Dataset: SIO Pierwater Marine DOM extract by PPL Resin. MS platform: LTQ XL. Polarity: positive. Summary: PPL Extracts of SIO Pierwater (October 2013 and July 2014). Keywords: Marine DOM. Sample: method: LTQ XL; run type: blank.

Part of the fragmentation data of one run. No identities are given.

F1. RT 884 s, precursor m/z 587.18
# 25-100%
555.351 / 543.313 / 569.333 / 528.722 / 550.971 / 542.501
# 5-25%
459.410 / 475.427 / 510.570 / 525.528 / 554.562 / 568.271 / 571.557 / 559.366 / 570.711 / 527.412 / 548.775 / 557.682 / 556.193 / 513.368 / 423.309 / 499.506 / 524.925 / 441.290 / 529.425 / 471.093 / 511.414 / 497.034 / 508.164 / 453.305 / 417.192 / 493.087 / 319.295 / 397.254 / 549.435 / 537.437

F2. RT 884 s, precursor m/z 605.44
# 25-100%
573.331 / 561.134 / 587.368
# 5-25%
569.465 / 477.301 / 574.336 / 546.604 / 543.191 / 562.448 / 545.391 / 393.176 / 575.475 / 531.210 / 529.310 / 588.471 / 413.263 / 517.428 / 596.078 / 516.405 / 349.149 / 389.062 / 503.545 / 475.341 / 547.433 / 439.379 / 415.102
# 0-5%
467.146 / 597.282 / 559.316 / 430.672 / 485.385 / 582.645 / 526.227 / 528.648 / 407.264 / 473.351

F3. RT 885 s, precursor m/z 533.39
# 25-100%
501.320 / 515.329 / 489.454 / 405.273 / 488.840 / 502.435
# 5-25%
473.371 / 471.315 / 497.268 / 475.345 / 524.414 / 516.289 / 517.762 / 503.489 / 457.394 / 459.220 / 472.526 / 444.839 / 474.267 / 438.290 / 421.322 / 431.164 / 321.176 / 498.413 / 514.690 / 319.178 / 329.219 / 406.707 / 448.523 / 373.186 / 443.472 / 453.293 / 504.330 / 500.118
# 0-5%
393.366 / 461.314

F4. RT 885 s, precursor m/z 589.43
# 25-100%
557.310 / 545.089 / 571.450 / 531.001 / 553.205
# 5-25%
558.398 / 461.369 / 529.389 / 377.257 / 530.331 / 527.539 / 546.539 / 515.180 / 572.578 / 401.263 / 500.714 / 570.791 / 513.131 / 504.301 / 559.421 / 475.510 / 485.112 / 532.403 / 518.627 / 580.016 / 458.384 / 514.386
# 0-5%
480.569 / 453.441 / 390.386 / 574.071 / 429.258 / 494.160 / 375.262 / 462.198 / 482.685

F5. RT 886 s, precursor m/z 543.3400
# 25-100%
511.276 / 525.283 / 499.320 / 485.008 / 466.983 / 469.329 / 507.229 / 481.097
# 5-25%
483.429 / 455.363 / 526.249 / 508.183 / 515.154 / 512.070 / 513.374 / 470.433 / 468.316 / 439.368 / 493.515 / 331.084 / 329.032 / 505.427 / 413.324 / 427.091 / 527.309 / 415.242 / 471.341 / 391.249 / 359.309 / 531.058 / 407.374 / 436.261 / 509.386 / 447.272 / 463.491 / 244.101

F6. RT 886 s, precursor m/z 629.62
# 25-100%
597.346 / 585.397 / 611.195 / 570.664 / 598.356 / 553.221 / 413.467 / 593.242 / 501.345
# 5-25%
417.231 / 619.885 / 373.367 / 541.197 / 584.766 / 612.496 / 569.429 / 620.750 / 594.241 / 525.249 / 591.253 / 571.513 / 586.450 / 567.181 / 580.230 / 599.319 / 600.757 / 526.789 / 439.303 / 500.449 / 539.406 / 415.149 / 555.365 / 441.321 / 557.335 / 568.594 / 406.443

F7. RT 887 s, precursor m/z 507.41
# 25-100%
475.271 / 489.264 / 463.270
# 5-25%
379.222 / 447.261 / 431.113 / 448.738 / 490.216 / 433.301 / 476.321 / 419.318 / 471.451 / 389.323 / 445.151 / 234.800 / 477.362 / 464.205 / 443.247 / 237.098 / 417.346 / 381.368 / 421.271 / 457.326 / 337.342
# 0-5%
403.305 / 491.068 / 485.478 / 363.078 / 479.380 / 393.282 / 375.432 / 295.320 / 405.266 / 360.307 / 296.942 / 377.180

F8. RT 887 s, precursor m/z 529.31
# 25-100%
497.253 / 511.233 / 485.355 / 484.668 / 470.557
# 5-25%
493.253 / 469.118 / 471.345 / 455.207 / 401.474 / 316.995 / 467.207 / 501.423 / 498.309 / 452.950 / 491.413 / 439.417 / 441.125 / 427.340 / 465.430 / 413.270 / 472.949 / 508.069 / 479.222 / 483.290 / 313.096 / 409.401 / 423.198 / 513.516 / 315.312 / 492.596 / 378.260 / 370.425
# 0-5%
456.521 / 410.659 / 433.167

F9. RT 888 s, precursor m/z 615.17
# 25-100%
583.360 / 597.197 / 487.230 / 571.294 / 582.569 / 596.308 / 401.069 / 539.065
# 5-25%
579.444 / 541.353 / 552.968 / 556.651 / 598.370 / 551.405 / 540.680 / 599.750 / 463.390 / 555.447 / 576.437 / 565.495 / 577.251 / 483.666 / 557.514 / 425.203 / 530.933 / 560.523 / 385.206 / 518.758 / 480.933 / 585.333 / 453.210 / 535.146 / 554.418 / 553.597 / 451.097 / 493.312

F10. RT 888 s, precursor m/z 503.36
# 25-100%
471.365 / 485.328 / 443.270
# 5-25%
458.777 / 281.145 / 375.311 / 467.287 / 415.280 / 472.422 / 465.261 / 444.460 / 440.916 / 441.540 / 427.339 / 487.064 / 483.326 / 429.407 / 399.263 / 299.223 / 360.682 / 481.526 / 327.374 / 430.509 / 460.476 / 289.096 / 445.412 / 324.099 / 359.319
# 0-5%
386.982 / 401.312 / 291.013 / 313.197 / 413.252 / 269.095 / 403.081 / 439.336

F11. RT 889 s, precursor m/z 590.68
# 25-100%
573.477 / 559.383 / 558.263 / 572.328
# 5-25%
463.438 / 555.339 / 531.441 / 547.577 / 517.072 / 379.044 / 529.464 / 546.036 / 351.372 / 533.236 / 477.264 / 532.218 / 560.911 / 505.206 / 515.902 / 527.914 / 417.420 / 554.193 / 575.107 / 530.461 / 491.507 / 560.227 / 471.413 / 473.444 / 462.149 / 377.372 / 413.333 / 513.223 / 376.698 / 569.659 / 431.322 / 383.310

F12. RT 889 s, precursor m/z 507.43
# 25-100%
475.295 / 489.254 / 463.251
# 5-25%
431.200 / 476.379 / 447.370 / 433.362 / 379.259 / 490.289 / 295.284 / 471.301 / 449.084 / 445.410 / 461.306 / 235.001 / 479.342 / 403.379 / 477.352 / 421.266 / 485.959 / 419.361 / 464.298 / 448.262 / 429.249 / 377.328 / 236.992 / 404.477
# 0-5%
492.916 / 446.707 / 375.269 / 293.177 / 420.293 / 434.327 / 469.248 / 422.358 / 345.399

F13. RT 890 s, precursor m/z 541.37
# 25-100%
509.214 / 523.357 / 497.246 / 510.386 / 465.096 / 505.212 / 524.399 / 481.424
# 5-25%
483.239 / 479.313 / 503.279 / 413.407 / 467.406 / 329.217 / 525.543 / 460.918 / 526.979 / 522.452 / 456.119 / 468.346 / 441.367 / 459.307 / 393.990 / 434.041 / 519.339 / 498.423 / 451.472 / 371.453 / 399.178 / 373.233 / 351.356 / 389.079 / 437.366 / 513.193
# 0-5%
495.463 / 455.238

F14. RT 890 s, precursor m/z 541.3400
# 25-100%
523.299 / 509.262 / 497.170 / 465.064 / 508.610 / 524.483 / 453.298 / 413.294 / 505.310 / 479.350 / 483.158 / 467.388
# 5-25%
481.250 / 510.340 / 525.429 / 439.216 / 503.172 / 498.296 / 531.997 / 511.427 / 522.268 / 468.371 / 441.386 / 491.143 / 353.100 / 518.964 / 329.336 / 405.309 / 395.329 / 482.309 / 327.204 / 367.253 / 477.445 / 355.245 / 487.068 / 411.228

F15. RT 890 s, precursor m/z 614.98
# 25-100%
583.409 / 597.387 / 582.311 / 571.378 / 596.404 / 570.397 / 487.372
# 5-25%
556.564 / 579.278 / 554.254 / 359.127 / 541.246 / 551.394 / 555.286 / 553.406 / 565.183 / 557.392 / 598.409 / 584.420 / 512.625 / 552.217 / 539.148 / 471.279 / 511.368 / 592.943 / 385.216 / 545.354 / 413.208 / 505.299 / 576.439 / 356.340 / 577.300 / 527.151 / 585.507 / 547.137 / 414.342

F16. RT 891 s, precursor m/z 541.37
# 25-100%
509.222 / 523.287 / 497.252
# 5-25%
481.368 / 496.489 / 524.290 / 502.895 / 482.982 / 505.243 / 467.293 / 465.517 / 413.266 / 525.354 / 510.254 / 453.263 / 464.854 / 449.236 / 479.145 / 327.280 / 491.513 / 484.112 / 397.240 / 409.360 / 469.147 / 258.131 / 522.300 / 503.764 / 504.431 / 366.967 / 451.871 / 349.341 / 410.336 / 379.123
# 0-5%
512.409 / 498.517 / 526.003

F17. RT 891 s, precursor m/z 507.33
# 25-100%
475.440 / 489.339 / 463.277
# 5-25%
471.253 / 433.321 / 447.355 / 379.256 / 449.246 / 445.244 / 295.350 / 474.667 / 490.428 / 430.801 / 235.086 / 469.191 / 476.409 / 419.477 / 391.191 / 393.472 / 491.341 / 443.136 / 448.462 / 477.557 / 293.214 / 323.402 / 375.167 / 413.333 / 399.745 / 457.178
# 0-5%
371.148 / 361.274 / 331.380 / 431.423 / 363.427 / 420.346 / 321.360

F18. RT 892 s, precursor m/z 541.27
# 25-100%
509.410 / 523.110 / 465.145 / 497.395
# 5-25%
508.497 / 413.271 / 524.253 / 505.378 / 496.749 / 467.310 / 451.223 / 531.787 / 395.434 / 481.321 / 510.357 / 511.322 / 437.469 / 478.771 / 503.477 / 327.124 / 461.429 / 482.354 / 435.223 / 379.168 / 347.301 / 480.369 / 468.399 / 504.660 / 441.225 / 453.375 / 381.083 / 369.428
# 0-5%
520.420 / 495.004 / 328.990 / 532.465

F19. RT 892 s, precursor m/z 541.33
# 25-100%
509.329 / 497.087 / 523.334 / 505.412 / 479.170
# 5-25%
481.254 / 465.194 / 467.473 / 524.513 / 327.272 / 411.007 / 452.909 / 503.212 / 413.208 / 482.449 / 483.386 / 511.305 / 510.127 / 531.879 / 443.286 / 329.127 / 313.333 / 522.494 / 495.253 / 471.672 / 455.113
# 0-5%
513.462 / 477.436 / 461.156 / 437.396 / 409.252 / 459.322 / 445.696 / 504.246 / 435.919 / 353.326

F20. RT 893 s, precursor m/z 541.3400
# 25-100%
509.236 / 523.274 / 497.400 / 481.442
# 5-25%
465.153 / 524.478 / 505.408 / 496.761 / 413.313 / 467.381 / 508.067 / 483.318 / 503.465 / 453.437 / 479.207 / 451.396 / 511.324 / 455.813 / 531.874 / 383.121 / 510.201 / 329.380 / 519.883 / 445.317 / 353.350 / 493.179 / 365.291 / 327.178 / 515.751 / 482.432 / 502.833 / 407.273
# 0-5%
444.142 / 461.349 / 381.127 / 421.412

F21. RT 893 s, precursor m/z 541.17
# 25-100%
509.351 / 523.233 / 497.398 / 522.492 / 508.387 / 481.375
# 5-25%
479.346 / 496.545 / 505.349 / 413.415 / 504.474 / 465.220 / 477.414 / 480.385 / 525.537 / 467.463 / 491.316 / 343.175 / 483.305 / 503.483 / 395.393 / 380.252 / 449.304 / 482.497 / 466.341 / 435.315 / 409.233 / 328.950 / 524.181 / 408.495 / 478.419 / 284.148 / 511.464 / 371.014 / 379.318 / 464.417

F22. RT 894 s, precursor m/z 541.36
# 25-100%
509.224 / 523.415 / 497.222
# 5-25%
481.237 / 482.867 / 505.299 / 413.432 / 465.161 / 479.268 / 467.323 / 510.172 / 477.001 / 329.211 / 453.333 / 427.265 / 524.298 / 468.418 / 515.171 / 365.153 / 395.148 / 367.162 / 491.303 / 533.496 / 496.179 / 484.069 / 469.495 / 267.210 / 525.439
# 0-5%
527.680 / 399.335 / 498.269 / 455.315 / 381.199 / 506.183 / 351.307 / 433.399

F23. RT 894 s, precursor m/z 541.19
# 25-100%
509.404 / 523.362 / 508.430 / 497.367 / 505.184 / 522.568 / 481.433 / 464.812 / 482.799 / 413.270 / 524.404 / 479.505 / 477.086
# 5-25%
510.353 / 503.270 / 381.287 / 531.926 / 507.398 / 415.212 / 397.454 / 329.404 / 407.354 / 466.384 / 480.550 / 396.301 / 460.507 / 513.466 / 511.452 / 425.320 / 467.248 / 411.484 / 405.269 / 478.760 / 393.236 / 369.432 / 365.348

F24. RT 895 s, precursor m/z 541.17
# 25-100%
509.385 / 523.444 / 508.295 / 522.406 / 497.532 / 505.278
# 5-25%
496.773 / 413.432 / 524.568 / 481.371 / 519.386 / 479.331 / 503.086 / 467.371 / 394.289 / 395.278 / 507.102 / 454.375 / 453.448 / 477.401 / 531.962 / 461.180 / 511.300 / 439.460 / 435.192 / 377.283 / 478.460 / 502.426 / 389.186 / 353.373 / 311.313 / 391.135 / 513.396 / 476.538 / 483.310 / 252.245

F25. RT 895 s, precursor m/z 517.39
# 25-100%
485.340 / 499.311 / 473.307 / 457.174
# 5-25%
389.304 / 481.257 / 455.183 / 441.320 / 459.286 / 443.511 / 500.210 / 472.663 / 474.324 / 486.285 / 458.170 / 415.314 / 442.457 / 429.097 / 399.448 / 479.274 / 305.283 / 279.295 / 303.206 / 431.392 / 425.355 / 471.167 / 467.388 / 453.365 / 449.102 / 370.347 / 423.417 / 427.422 / 344.769 / 376.189 / 261.110 / 430.328

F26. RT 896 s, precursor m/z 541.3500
# 25-100%
509.137 / 497.212 / 523.287 / 505.333 / 483.188 / 465.150 / 413.401
# 5-25%
467.341 / 503.113 / 510.312 / 481.289 / 525.071 / 524.291 / 511.377 / 463.323 / 479.208 / 469.518 / 415.390 / 453.448 / 423.215 / 327.278 / 454.555 / 447.408 / 435.318 / 439.459 / 409.234 / 437.363 / 468.430 / 501.798 / 376.803 / 433.385 / 461.064 / 536.300 / 353.390 / 351.151 / 513.587

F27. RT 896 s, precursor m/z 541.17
# 25-100%
509.439 / 523.353 / 497.390 / 508.284 / 522.443 / 413.221
# 5-25%
481.309 / 466.413 / 479.127 / 465.474 / 503.038 / 425.327 / 505.420 / 464.799 / 496.284 / 301.003 / 524.379 / 483.054 / 513.356 / 482.293 / 504.793 / 441.303 / 327.107 / 510.350 / 476.452 / 511.257 / 469.059 / 467.430 / 451.175 / 435.459 / 459.262 / 251.252 / 452.248 / 329.411 / 494.403 / 480.309

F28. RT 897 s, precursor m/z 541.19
# 25-100%
509.319 / 523.423 / 508.316 / 497.374 / 522.366 / 481.379 / 465.226 / 505.416
# 5-25%
453.383 / 482.551 / 327.241 / 495.926 / 504.421 / 507.687 / 479.377 / 532.180 / 467.372 / 413.423 / 525.243 / 496.746 / 480.441 / 506.609 / 412.811 / 399.445 / 435.509 / 466.159 / 469.826 / 405.236 / 477.573 / 439.451 / 397.052 / 395.203 / 349.212 / 323.391 / 463.418 / 491.556

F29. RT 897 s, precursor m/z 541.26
# 25-100%
523.219 / 509.460 / 497.316 / 508.603 / 505.339
# 5-25%
479.365 / 413.462 / 465.186 / 483.222 / 522.140 / 481.372 / 512.535 / 429.276 / 520.156 / 524.081 / 480.683 / 412.796 / 511.482 / 503.191 / 367.346 / 453.205 / 467.342 / 421.294 / 435.069 / 423.300 / 510.396 / 454.108 / 491.486 / 327.279 / 452.459 / 381.405 / 477.145 / 350.894 / 301.335 / 482.449 / 455.289

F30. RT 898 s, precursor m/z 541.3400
# 25-100%
509.417 / 523.384 / 497.248 / 465.039 / 479.278
# 5-25%
505.146 / 413.405 / 524.405 / 508.442 / 481.316 / 453.096 / 482.854 / 510.296 / 455.489 / 503.489 / 329.077 / 533.476 / 467.285 / 369.329 / 466.490 / 445.348 / 498.200 / 443.161 / 449.126 / 365.335 / 441.446 / 502.573 / 421.256 / 451.297 / 387.081 / 429.517
# 0-5%
422.292 / 522.774 / 483.728 / 351.100 / 491.785
